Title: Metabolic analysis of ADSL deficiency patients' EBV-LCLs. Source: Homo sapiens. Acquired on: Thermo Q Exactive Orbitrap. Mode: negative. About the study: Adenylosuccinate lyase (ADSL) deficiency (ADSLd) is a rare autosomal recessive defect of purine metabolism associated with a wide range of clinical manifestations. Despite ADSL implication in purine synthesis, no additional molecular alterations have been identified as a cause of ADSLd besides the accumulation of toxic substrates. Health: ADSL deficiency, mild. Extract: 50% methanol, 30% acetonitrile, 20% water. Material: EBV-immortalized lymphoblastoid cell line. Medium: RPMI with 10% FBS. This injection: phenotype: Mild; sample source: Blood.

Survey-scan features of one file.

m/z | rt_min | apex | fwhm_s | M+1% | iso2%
78.959 | 16.41 | 1.9e5 | 10 | - | -
219.208 | 16.41 | 4.9e4 | 18 | - | -
123.902 | 16.47 | 3.6e5 | 8 | - | -
87.020 | 16.51 | 5.5e4 | 215 | - | -
111.009 | 16.53 | 7.1e4 | 27 | - | -
112.999 | 16.53 | 5.6e4 | 138 | - | -
94.993 | 16.58 | 6.1e5 | 11 | - | -
85.030 | 16.58 | 3.3e5 | 38 | - | -
80.917 | 16.58 | 3.0e5 | 80 | - | -
137.036 | 16.60 | 7.7e4 | 294 | - | -
94.993 | 16.68 | 6.4e5 | 10 | - | -
256.891 | 16.68 | 5.6e4 | 159 | - | -
105.936 | 16.75 | 5.8e5 | 171 | - | -
123.902 | 16.75 | 4.1e5 | 27 | - | -
109.041 | 16.75 | 5.5e4 | 122 | - | -
125.900 | 16.79 | 1.5e5 | 36 | - | -
214.833 | 16.79 | 4.8e4 | 139 | - | -
78.959 | 16.85 | 1.7e5 | 80 | - | -
146.966 | 16.88 | 4.3e5 | 113 | - | -
308.883 | 16.90 | 5.1e4 | 60 | - | -
115.004 | 16.94 | 7.8e4 | 34 | - | -
94.993 | 16.96 | 6.2e5 | 6 | - | -
78.919 | 16.96 | 2.8e5 | 52 | - | -
125.900 | 17.00 | 1.2e5 | 11 | - | -
255.901 | 17.00 | 5.7e4 | 18 | - | -
219.208 | 17.00 | 5.4e4 | 15 | - | -
332.004 | 17.04 | 5.4e4 | 47 | - | -
99.926 | 17.07 | 1.5e5 | 10 | - | -
118.927 | 17.07 | 7.0e4 | 10 | - | -
134.895 | 17.07 | 5.1e4 | 14 | - | -
123.902 | 17.09 | 3.7e5 | 11 | - | -
134.961 | 17.15 | 2.7e5 | 222 | - | -
144.916 | 17.15 | 6.0e4 | 11 | - | -
125.900 | 17.19 | 1.2e5 | 11 | - | -
99.009 | 17.19 | 7.4e4 | 14 | - | -
118.009 | 17.19 | 6.1e4 | 113 | - | -
123.902 | 17.28 | 3.6e5 | 18 | - | -
98.967 | 17.28 | 2.8e5 | 76 | - | -
125.900 | 17.28 | 1.4e5 | 10 | - | -
111.009 | 17.30 | 6.6e4 | 56 | - | -
172.970 | 17.32 | 7.2e4 | 157 | - | -
178.815 | 17.41 | 7.6e4 | 15 | - | -
222.765 | 17.41 | 6.0e4 | 29 | - | -
125.900 | 17.43 | 1.3e5 | 6 | - | -
125.900 | 17.49 | 1.4e5 | 6 | - | -
99.009 | 17.49 | 6.4e4 | 13 | - | -
288.887 | 17.53 | 7.4e4 | 87 | - | -
143.916 | 17.55 | 4.1e5 | 11 | - | -
123.946 | 17.55 | 9.8e4 | 5 | - | -
341.869 | 17.55 | 5.4e4 | 55 | - | -
144.916 | 17.55 | 4.8e4 | 19 | - | -
99.009 | 17.60 | 6.8e4 | 6 | - | -
80.012 | 17.66 | 4.9e5 | 290 | - | -
178.815 | 17.66 | 7.6e4 | 14 | - | -
122.968 | 17.72 | 5.1e5 | 16 | - | -
93.001 | 17.74 | 2.6e5 | 436 | - | -
180.813 | 17.74 | 4.8e4 | 18 | - | -
125.900 | 17.76 | 1.3e5 | 19 | - | -
99.009 | 17.76 | 8.9e4 | 14 | - | -
176.817 | 17.76 | 5.2e4 | 29 | - | -
115.040 | 17.79 | 4.7e5 | 128 | 8 | -
120.972 | 17.79 | 2.0e5 | 132 | - | -
120.067 | 17.79 | 9.0e4 | 293 | - | -
101.981 | 17.81 | 9.2e4 | 44 | - | -
115.004 | 17.83 | 6.0e4 | 8 | - | -
96.988 | 17.85 | 6.4e5 | 5 | - | -
503.825 | 17.85 | 7.9e4 | 16 | - | -
523.820 | 17.85 | 6.0e4 | 8 | - | -
609.789 | 17.85 | 5.8e4 | 14 | - | -
123.902 | 17.87 | 4.0e5 | 29 | - | -
107.934 | 17.89 | 3.0e5 | 261 | - | -
142.051 | 17.89 | 1.9e5 | 18 | - | -
160.849 | 17.89 | 6.0e4 | 6 | - | -
125.900 | 17.91 | 1.6e5 | 9 | - | -
85.030 | 17.93 | 3.4e5 | 89 | - | -
140.966 | 17.93 | 2.0e5 | 21 | - | -
118.952 | 17.93 | 1.7e5 | 20 | - | -
134.986 | 17.93 | 1.4e5 | 39 | - | -
180.952 | 17.93 | 9.9e4 | 16 | - | -
130.964 | 17.93 | 8.7e4 | 23 | - | -
158.944 | 17.95 | 4.2e5 | 30 | - | -
180.958 | 17.95 | 2.6e5 | 15 | - | -
246.930 | 17.95 | 1.9e5 | 26 | - | -
266.929 | 17.95 | 1.7e5 | 25 | - | -
200.933 | 17.95 | 8.7e4 | 25 | - | -
262.908 | 17.98 | 5.8e5 | 25 | - | -
264.908 | 17.98 | 2.9e5 | 24 | - | -
500.816 | 17.98 | 1.6e5 | 5 | - | -
791.742 | 17.98 | 1.2e5 | 14 | - | -
332.901 | 17.98 | 9.6e4 | 11 | - | -
124.972 | 18.00 | 2.1e5 | 16 | - | -
200.957 | 18.00 | 2.0e5 | 30 | - | -
100.981 | 18.00 | 1.6e5 | 19 | - | -
286.923 | 18.00 | 1.0e5 | 9 | - | -
169.968 | 18.00 | 9.9e4 | 19 | - | -
196.936 | 18.02 | 2.7e5 | 29 | - | -
184.977 | 18.02 | 2.0e5 | 8 | - | -
206.047 | 18.02 | 1.3e5 | 19 | - | -
162.969 | 18.04 | 2.7e5 | 14 | - | -
314.919 | 18.04 | 2.6e5 | 10 | - | -
330.881 | 18.04 | 1.8e5 | 14 | - | -
115.001 | 18.04 | 1.6e5 | 13 | - | -
180.971 | 18.04 | 1.4e5 | 16 | - | -
325.904 | 18.04 | 1.3e5 | 11 | - | -
431.869 | 18.06 | 5.0e5 | 15 | - | -
224.916 | 18.06 | 3.6e5 | 28 | - | -
364.874 | 18.06 | 2.6e5 | 15 | - | -
632.794 | 18.06 | 2.5e5 | 15 | - | -
546.850 | 18.06 | 2.1e5 | 11 | - | -
524.869 | 18.06 | 2.0e5 | 5 | - | -
138.999 | 18.06 | 1.8e5 | 19 | - | -
122.964 | 18.06 | 1.0e5 | 15 | - | -
288.888 | 18.06 | 7.7e4 | 19 | - | -
356.886 | 18.06 | 6.7e4 | 7 | - | -
396.862 | 18.06 | 6.0e4 | 11 | - | -
556.806 | 18.06 | 5.4e4 | 13 | - | -
368.384 | 18.08 | 5.4e5 | 13 | 72 | -
145.984 | 18.08 | 5.1e5 | 19 | - | -
568.833 | 18.08 | 4.9e5 | 11 | - | -
230.947 | 18.08 | 3.9e5 | 15 | - | -
295.406 | 18.08 | 2.9e5 | 9 | - | -
579.810 | 18.08 | 2.8e5 | 13 | - | -
802.744 | 18.08 | 2.7e5 | 13 | - | -
738.759 | 18.08 | 2.6e5 | 5 | - | -
85.986 | 18.08 | 2.1e5 | 10 | - | -
417.857 | 18.08 | 1.9e5 | 13 | - | -
420.878 | 18.08 | 1.9e5 | 9 | - | -
340.910 | 18.08 | 1.7e5 | 5 | - | -
652.817 | 18.08 | 1.7e5 | 9 | - | -
515.852 | 18.08 | 1.7e5 | 9 | - | -
771.744 | 18.08 | 1.6e5 | 8 | - | -
666.282 | 18.08 | 9.2e4 | 11 | - | -
560.318 | 18.08 | 8.8e4 | 10 | - | -
108.007 | 18.08 | 7.0e4 | 9 | - | -
91.988 | 18.08 | 5.3e4 | 20 | - | -
71.013 | 18.08 | 4.8e4 | 15 | - | -
453.851 | 18.10 | 6.4e5 | 9 | - | -
343.897 | 18.10 | 6.2e5 | 11 | - | -
359.892 | 18.10 | 5.1e5 | 11 | - | -
310.935 | 18.10 | 4.9e5 | 13 | - | -
253.927 | 18.10 | 4.3e5 | 15 | - | -
665.780 | 18.10 | 3.7e5 | 11 | - | -
394.851 | 18.10 | 3.5e5 | 19 | - | -
685.776 | 18.10 | 3.5e5 | 13 | - | -
311.892 | 18.10 | 3.3e5 | 13 | - | -
303.910 | 18.10 | 2.8e5 | 10 | - | -
654.789 | 18.10 | 2.6e5 | 13 | - | -
370.873 | 18.10 | 2.5e5 | 14 | - | -
495.842 | 18.10 | 2.3e5 | 7 | - | -
537.833 | 18.10 | 1.9e5 | 8 | - | -
758.755 | 18.10 | 1.8e5 | 11 | - | -
237.932 | 18.10 | 1.8e5 | 7 | - | -
381.880 | 18.10 | 1.7e5 | 10 | - | -
674.798 | 18.10 | 1.7e5 | 6 | - | -
696.780 | 18.10 | 1.6e5 | 10 | - | -
290.933 | 18.10 | 1.6e5 | 9 | - | -
480.853 | 18.10 | 1.5e5 | 13 | - | -
450.843 | 18.10 | 1.4e5 | 16 | - | -
574.821 | 18.10 | 9.0e4 | 13 | - | -
707.769 | 18.10 | 7.9e4 | 10 | - | -
522.865 | 18.10 | 7.8e4 | 9 | - | -
163.994 | 18.10 | 6.0e4 | 11 | - | -
293.920 | 18.12 | 6.3e5 | 14 | 28 | -
402.884 | 18.12 | 6.1e5 | 13 | - | -
328.880 | 18.12 | 5.8e5 | 21 | - | -
468.856 | 18.12 | 5.2e5 | 13 | - | -
344.877 | 18.12 | 4.5e5 | 6 | - | -
376.907 | 18.12 | 4.3e5 | 13 | - | -
227.948 | 18.12 | 4.2e5 | 11 | - | -
399.885 | 18.12 | 3.7e5 | 9 | - | -
165.973 | 18.12 | 3.3e5 | 18 | 20 | -
416.900 | 18.12 | 3.0e5 | 11 | - | -
124.983 | 18.12 | 2.9e5 | 19 | - | -
128.981 | 18.12 | 2.8e5 | 20 | - | -
82.974 | 18.12 | 2.8e5 | 13 | - | -
99.006 | 18.12 | 2.5e5 | 15 | - | -
199.955 | 18.12 | 2.2e5 | 9 | - | -
436.845 | 18.12 | 2.1e5 | 16 | - | -
489.854 | 18.12 | 2.0e5 | 6 | - | -
601.806 | 18.12 | 1.9e5 | 5 | - | -
567.802 | 18.12 | 1.9e5 | 9 | - | -
211.953 | 18.12 | 1.6e5 | 11 | - | -
449.862 | 18.12 | 1.6e5 | 11 | - | -
465.856 | 18.12 | 1.5e5 | 11 | - | -
306.898 | 18.12 | 1.5e5 | 10 | - | -
376.867 | 18.12 | 1.5e5 | 9 | - | -
271.938 | 18.12 | 1.5e5 | 10 | - | -
418.857 | 18.12 | 1.3e5 | 15 | - | -
258.909 | 18.12 | 8.7e4 | 21 | - | -
613.299 | 18.12 | 8.1e4 | 9 | - | -
82.972 | 18.12 | 7.0e4 | 23 | - | -
304.902 | 18.12 | 5.5e4 | 15 | - | -
182.989 | 18.14 | 6.0e5 | 16 | - | -
840.701 | 18.14 | 4.5e5 | 11 | - | -
147.963 | 18.14 | 3.6e5 | 14 | - | -
434.844 | 18.14 | 3.1e5 | 16 | - | -
162.938 | 18.14 | 2.6e5 | 14 | - | -
526.843 | 18.14 | 2.2e5 | 10 | - | -
162.971 | 18.14 | 2.1e5 | 6 | - | -
606.789 | 18.14 | 2.1e5 | 10 | - | -
